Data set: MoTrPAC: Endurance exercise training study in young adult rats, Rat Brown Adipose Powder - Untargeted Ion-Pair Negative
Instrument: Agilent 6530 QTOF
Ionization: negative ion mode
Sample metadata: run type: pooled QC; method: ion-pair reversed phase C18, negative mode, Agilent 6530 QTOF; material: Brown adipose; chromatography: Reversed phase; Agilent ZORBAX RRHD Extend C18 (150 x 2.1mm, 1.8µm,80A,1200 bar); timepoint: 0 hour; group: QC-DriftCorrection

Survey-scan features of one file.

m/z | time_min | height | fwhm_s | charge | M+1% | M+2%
405.029 | 10.01 | 4.2e3 | 5 | - | - | -
662.013 | 10.01 | 3.8e3 | 6 | 1 | 26 | -
275.998 | 10.03 | 4.6e3 | 6 | - | - | -
405.073 | 10.03 | 3.5e3 | 6 | - | - | -
298.070 | 10.03 | 2.6e3 | 5 | - | - | -
213.002 | 10.03 | 2.6e3 | 5 | - | - | -
435.958 | 10.03 | 2.5e3 | 5 | - | - | -
805.147 | 10.05 | 5.2e3 | 7 | 1 | 51 | 29
1089.186 | 10.06 | 8.9e3 | 6 | 1 | 44 | 27
1111.168 | 10.06 | 6.3e3 | 6 | 1 | 48 | 22
389.079 | 10.06 | 3.7e3 | 5 | - | - | -
297.980 | 10.06 | 2.4e3 | 8 | - | - | -
706.121 | 10.08 | 5.9e3 | 7 | 1 | 20 | 13
246.018 | 10.08 | 2.6e3 | 8 | - | - | -
1133.150 | 10.08 | 2.4e3 | 7 | - | - | -
791.099 | 10.10 | 2.3e3 | 6 | 1 | 45 | -
916.212 | 10.11 | 4.2e3 | 6 | 1 | 44 | 23
617.242 | 10.11 | 3.1e3 | 5 | 1 | 27 | -
605.135 | 10.13 | 2.4e3 | 5 | 1 | 42 | -
371.107 | 10.13 | 2.3e3 | 4 | - | - | -
612.148 | 10.13 | 2.3e3 | 33 | - | - | -
143.992 | 10.15 | 2.5e3 | 24 | - | - | -
803.841 | 10.15 | 2.1e3 | 20 | 1 | 46 | -
217.004 | 10.18 | 3.1e3 | 24 | - | - | -
644.148 | 10.18 | 2.9e3 | 6 | 1 | 30 | -
399.100 | 10.20 | 7.4e3 | 6 | 1 | 15 | -
964.230 | 10.20 | 3.9e3 | 5 | 1 | 45 | 18
338.990 | 10.20 | 3.8e3 | 6 | - | - | -
540.074 | 10.20 | 2.5e3 | 5 | 1 | 25 | -
124.985 | 10.21 | 5.8e3 | 26 | - | - | -
467.183 | 10.23 | 3.2e3 | 5 | - | - | -
225.927 | 10.25 | 3.2e3 | 31 | - | - | -
130.945 | 10.26 | 3.1e3 | 18 | - | - | -
326.194 | 10.29 | 3.8e3 | 28 | 1 | 29 | -
422.089 | 10.29 | 3.7e3 | 6 | - | - | -
141.017 | 10.33 | 2.8e3 | 26 | - | - | -
443.253 | 10.34 | 2.3e3 | 7 | - | - | -
522.987 | 10.38 | 2.4e3 | 14 | - | - | -
345.135 | 10.39 | 1.0e4 | 4 | 1 | 19 | -
311.050 | 10.39 | 2.2e3 | 4 | - | - | -
289.068 | 10.41 | 2.5e3 | 6 | - | - | -
517.003 | 10.41 | 2.4e3 | 6 | - | - | -
388.061 | 10.43 | 7.3e3 | 6 | - | - | -
410.043 | 10.43 | 5.7e3 | 6 | 1 | 14 | -
403.008 | 10.43 | 5.4e3 | 5 | - | - | -
481.978 | 10.43 | 3.4e3 | 19 | - | - | -
629.157 | 10.43 | 3.1e3 | 5 | 1 | 37 | -
651.138 | 10.43 | 2.9e3 | 4 | - | - | -
854.041 | 10.43 | 2.4e3 | 6 | - | - | -
832.061 | 10.44 | 3.9e3 | 6 | 1 | 31 | -
495.021 | 10.44 | 2.2e3 | 7 | 1 | 36 | -
161.914 | 10.48 | 2.2e3 | 20 | - | - | -
486.876 | 10.51 | 4.2e3 | 10 | - | - | -
493.106 | 10.51 | 2.7e3 | 6 | - | - | -
172.992 | 10.53 | 4.4e3 | 4 | - | - | -
484.049 | 10.53 | 2.6e3 | 6 | - | - | -
515.089 | 10.54 | 1.1e4 | 6 | 1 | 25 | -
798.234 | 10.54 | 6.1e3 | 5 | 1 | 45 | -
462.066 | 10.54 | 5.4e3 | 5 | 1 | 16 | -
883.210 | 10.54 | 4.1e3 | 5 | 1 | 38 | -
316.922 | 10.54 | 3.5e3 | 28 | - | - | -
571.853 | 10.54 | 3.4e3 | 8 | - | - | -
1081.377 | 10.54 | 3.0e3 | 4 | - | - | -
443.065 | 10.54 | 2.9e3 | 5 | - | - | -
679.027 | 10.54 | 2.4e3 | 5 | - | - | -
231.944 | 10.54 | 2.4e3 | 9 | - | - | -
600.066 | 10.56 | 7.2e3 | 5 | - | - | -
509.140 | 10.56 | 4.3e3 | 6 | 1 | 20 | -
804.885 | 10.56 | 4.3e3 | 10 | - | - | -
874.109 | 10.56 | 4.0e3 | 6 | 1 | 39 | 42
512.115 | 10.56 | 3.9e3 | 6 | 1 | 36 | -
795.259 | 10.56 | 3.9e3 | 5 | 1 | 49 | -
685.044 | 10.56 | 3.8e3 | 5 | - | - | -
896.090 | 10.56 | 3.7e3 | 6 | 1 | 57 | -
589.920 | 10.56 | 3.3e3 | 9 | - | - | -
1003.052 | 10.56 | 2.7e3 | 5 | - | - | -
918.075 | 10.56 | 2.6e3 | 4 | - | - | -
594.049 | 10.56 | 2.3e3 | 6 | - | - | -
401.898 | 10.58 | 4.0e3 | 9 | - | - | -
656.831 | 10.58 | 2.5e3 | 8 | - | - | -
634.929 | 10.59 | 7.1e3 | 9 | 1 | 17 | -
719.906 | 10.59 | 6.7e3 | 9 | - | - | -
628.933 | 10.59 | 3.1e3 | 13 | - | - | -
1056.947 | 10.59 | 2.7e3 | 8 | - | - | -
1078.928 | 10.59 | 2.6e3 | 6 | 1 | 45 | -
697.924 | 10.59 | 2.5e3 | 12 | - | - | -
889.862 | 10.59 | 2.4e3 | 10 | - | - | -
528.099 | 10.59 | 2.3e3 | 4 | - | - | -
974.839 | 10.59 | 2.2e3 | 5 | - | - | -
735.900 | 10.59 | 2.1e3 | 8 | - | - | -
543.965 | 10.61 | 4.0e3 | 30 | - | - | -
1034.965 | 10.61 | 2.8e3 | 13 | - | - | -
465.105 | 10.61 | 2.2e3 | 6 | - | - | -
792.945 | 10.63 | 9.8e3 | 6 | 1 | 27 | -
1151.966 | 10.63 | 6.9e3 | 6 | 1 | 38 | 17
877.922 | 10.63 | 4.7e3 | 5 | - | - | -
1173.948 | 10.63 | 4.3e3 | 5 | 1 | 38 | -
411.148 | 10.63 | 3.0e3 | 6 | - | - | -
962.901 | 10.63 | 2.9e3 | 5 | - | - | -
720.963 | 10.63 | 2.8e3 | 4 | - | - | -
786.927 | 10.63 | 2.6e3 | 6 | - | - | -
1195.929 | 10.63 | 2.5e3 | 5 | - | - | -
701.951 | 10.64 | 4.5e3 | 6 | 1 | 26 | -
679.968 | 10.64 | 4.0e3 | 5 | 1 | 25 | -
1145.974 | 10.64 | 3.3e3 | 7 | - | - | -
1084.975 | 10.64 | 2.9e3 | 5 | - | - | -
698.983 | 10.64 | 2.6e3 | 5 | - | - | -
1106.959 | 10.64 | 2.6e3 | 5 | - | - | -
1123.995 | 10.64 | 2.5e3 | 6 | 1 | 35 | -
771.118 | 10.66 | 9.4e3 | 5 | 1 | 30 | 16
793.099 | 10.66 | 6.3e3 | 5 | 1 | 40 | -
878.077 | 10.66 | 2.9e3 | 6 | - | - | -
678.951 | 10.66 | 2.6e3 | 4 | - | - | -
1062.995 | 10.66 | 2.4e3 | 5 | 1 | 53 | -
832.099 | 10.68 | 4.0e3 | 7 | 1 | 42 | -
828.113 | 10.71 | 3.5e3 | 7 | 1 | 40 | -
904.106 | 10.71 | 2.6e3 | 7 | 1 | 39 | -
884.077 | 10.73 | 2.6e3 | 5 | - | - | -
1057.155 | 10.73 | 2.2e3 | 8 | - | - | -
976.086 | 10.74 | 6.7e3 | 8 | 1 | 33 | 15
593.021 | 10.74 | 4.5e3 | 5 | 1 | 28 | -
885.092 | 10.74 | 4.2e3 | 7 | 1 | 37 | -
1035.173 | 10.76 | 6.6e3 | 8 | 1 | 47 | 28
1061.063 | 10.76 | 2.7e3 | 8 | 1 | 46 | -
621.038 | 10.78 | 6.9e3 | 7 | 1 | 29 | -
504.943 | 10.79 | 5.0e3 | 9 | - | - | -
146.966 | 10.81 | 9.9e3 | 9 | - | - | -
638.031 | 10.81 | 8.2e3 | 7 | 1 | 21 | -
782.134 | 10.81 | 7.1e3 | 8 | 1 | 31 | -
417.119 | 10.81 | 3.6e3 | 6 | - | - | -
719.908 | 10.86 | 5.3e3 | 7 | 1 | 15 | -
989.957 | 10.86 | 3.3e3 | 15 | 1 | 28 | -
1011.938 | 10.86 | 2.7e3 | 11 | - | - | -
804.884 | 10.86 | 2.1e3 | 8 | - | - | -
634.930 | 10.88 | 5.0e3 | 9 | - | - | -
755.075 | 10.88 | 3.2e3 | 6 | - | - | -
776.110 | 10.88 | 2.9e3 | 7 | - | - | -
613.951 | 10.88 | 2.5e3 | 10 | - | - | -
1100.911 | 10.89 | 4.1e3 | 7 | 1 | 20 | -
1122.893 | 10.89 | 3.0e3 | 6 | - | - | -
713.891 | 10.89 | 2.5e3 | 10 | - | - | -
713.170 | 10.89 | 2.3e3 | 6 | - | - | -
646.887 | 10.89 | 2.1e3 | 9 | - | - | -
624.905 | 10.91 | 4.7e3 | 20 | - | - | -
628.914 | 10.91 | 4.6e3 | 18 | - | - | -
1094.897 | 10.91 | 2.7e3 | 6 | - | - | -
561.908 | 10.93 | 5.8e3 | 12 | 1 | 25 | 42
1090.886 | 10.93 | 3.0e3 | 13 | 1 | 32 | 39
1072.914 | 10.94 | 9.1e3 | 11 | 1 | 29 | -
521.008 | 10.94 | 6.9e3 | 9 | - | - | -
621.923 | 10.94 | 6.3e3 | 5 | - | - | -
625.940 | 10.94 | 3.7e3 | 13 | - | - | -
1035.469 | 10.94 | 3.3e3 | 6 | - | - | -
1028.982 | 10.94 | 3.1e3 | 11 | - | - | -
587.980 | 10.94 | 2.9e3 | 9 | 1 | 31 | 31
607.937 | 10.94 | 2.1e3 | 11 | - | - | -
1068.904 | 10.96 | 9.6e3 | 9 | 1 | 34 | 51
771.948 | 10.96 | 5.8e3 | 5 | 1 | 16 | -
1042.950 | 10.96 | 4.0e3 | 7 | 2 | 66 | -
1028.003 | 10.96 | 3.8e3 | 7 | - | - | -
1045.957 | 10.96 | 2.8e3 | 11 | 1 | 34 | -
559.905 | 10.96 | 2.8e3 | 12 | - | - | -
623.925 | 10.96 | 2.8e3 | 12 | - | - | -
524.964 | 10.96 | 2.4e3 | 6 | - | - | -
789.453 | 10.96 | 2.1e3 | 7 | 2 | 49 | -
1159.042 | 10.98 | 3.8e3 | 6 | 1 | 38 | -
1023.974 | 10.98 | 2.5e3 | 6 | - | - | -
532.446 | 10.99 | 2.7e3 | 8 | - | - | -
1063.904 | 10.99 | 2.2e3 | 8 | - | - | -
835.041 | 11.01 | 5.3e3 | 6 | 1 | 31 | -
739.203 | 11.01 | 5.0e3 | 16 | 1 | 48 | -
618.925 | 11.01 | 2.6e3 | 11 | - | - | -
933.019 | 11.01 | 2.1e3 | 14 | - | - | -
549.953 | 11.03 | 4.5e3 | 20 | - | - | -
576.912 | 11.03 | 2.6e3 | 10 | - | - | -
1078.929 | 11.04 | 9.9e3 | 9 | 1 | 27 | 12
590.930 | 11.04 | 7.8e3 | 9 | 1 | 21 | -
1087.877 | 11.04 | 5.7e3 | 9 | 1 | 41 | -
748.116 | 11.04 | 4.3e3 | 7 | 1 | 36 | -
1100.913 | 11.06 | 4.5e3 | 8 | 1 | 26 | 23
643.881 | 11.06 | 3.7e3 | 10 | 1 | 17 | -
1109.859 | 11.06 | 2.1e3 | 11 | 1 | 47 | -
462.191 | 11.08 | 5.0e3 | 12 | - | - | -
1122.892 | 11.08 | 3.2e3 | 7 | 1 | 39 | -
634.930 | 11.09 | 6.8e3 | 13 | 1 | 23 | -
697.926 | 11.09 | 2.9e3 | 13 | 1 | 20 | -
824.181 | 11.09 | 2.8e3 | 11 | 1 | 33 | -
719.908 | 11.11 | 7.4e3 | 11 | 1 | 17 | -
804.885 | 11.11 | 5.0e3 | 12 | - | - | -
889.862 | 11.13 | 3.3e3 | 11 | 1 | 19 | -
772.182 | 11.13 | 2.7e3 | 5 | - | - | -
974.839 | 11.14 | 2.3e3 | 11 | 1 | 16 | -
749.925 | 11.18 | 6.5e3 | 11 | 1 | 37 | 15
187.007 | 11.19 | 3.9e3 | 4 | - | - | -
401.899 | 11.19 | 2.8e3 | 11 | - | - | -
115.921 | 11.21 | 6.8e3 | 10 | - | - | -
161.914 | 11.21 | 4.7e3 | 12 | - | - | -
590.962 | 11.21 | 3.7e3 | 9 | - | - | -
792.174 | 11.21 | 2.8e3 | 6 | - | - | -
459.194 | 11.21 | 2.1e3 | 8 | - | - | -
